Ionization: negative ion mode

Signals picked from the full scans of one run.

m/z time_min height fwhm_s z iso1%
134.891 17.87 2.6e2 2 - -
116.924 17.87 2.4e2 6 - -
243.791 17.87 1.1e2 3 - -
198.809 17.87 6.7e1 3 - -
161.843 17.87 5.5e1 4 - -
201.799 17.88 2.9e2 3 - -
241.790 17.88 1.5e2 3 - -
193.813 17.88 1.5e2 2 - -
158.845 17.88 1.2e2 2 - -
166.834 17.88 7.5e1 3 - -
163.842 17.88 5.4e1 7 - -
126.879 17.90 9.0e1 8 - -
141.867 17.90 7.5e1 6 - -
128.877 17.90 6.4e1 8 - -
125.871 17.91 1.7e2 7 - -
127.870 17.91 1.3e2 7 - -
287.794 17.91 5.7e1 4 - -
207.827 17.93 5.4e1 5 - -
253.831 17.93 4.9e1 6 - -
252.826 17.93 4.4e1 6 - -
170.866 17.94 5.1e1 3 - -
134.872 17.94 4.4e1 4 - -
136.906 17.94 7.1e1 9 - -
136.871 17.94 4.9e1 6 - -
654.632 17.94 4.3e1 5 - -
180.896 17.95 7.6e1 9 - -
297.820 17.95 5.1e1 9 - -
172.864 17.95 4.6e1 4 - -
297.825 17.96 6.0e1 3 - -
262.856 17.97 9.3e1 6 - -
145.928 17.97 4.6e1 14 - -
217.856 17.99 8.9e1 5 - -
352.844 17.99 6.4e1 8 - -
537.697 17.99 4.8e1 12 - -
263.864 18.00 1.3e2 16 - -
218.864 18.00 6.0e1 19 - -
102.947 18.00 1.5e2 20 - -
469.770 18.01 6.2e1 10 - -
218.867 18.01 5.5e1 4 - -
174.875 18.01 5.5e1 22 - -
190.925 18.02 1.3e2 16 1 11
263.860 18.02 1.1e2 9 - -
307.853 18.02 1.0e2 7 - -
173.867 18.02 9.1e1 21 - -
671.639 18.02 4.4e1 3 1 35
146.935 18.04 1.0e2 8 - -
262.853 18.04 9.8e1 16 - -
541.698 18.04 5.5e1 10 - -
570.704 18.06 6.4e1 10 - -
453.779 18.06 5.5e1 8 - -
352.846 18.08 5.4e1 7 - -
469.778 18.10 5.4e1 3 - -
190.924 18.16 9.3e1 12 - -
137.006 18.21 6.1e1 40 - -
217.858 18.27 5.1e1 14 - -
190.923 18.45 5.0e1 8 - -
137.007 18.77 5.4e1 18 - -
137.006 18.83 6.3e1 37 - -
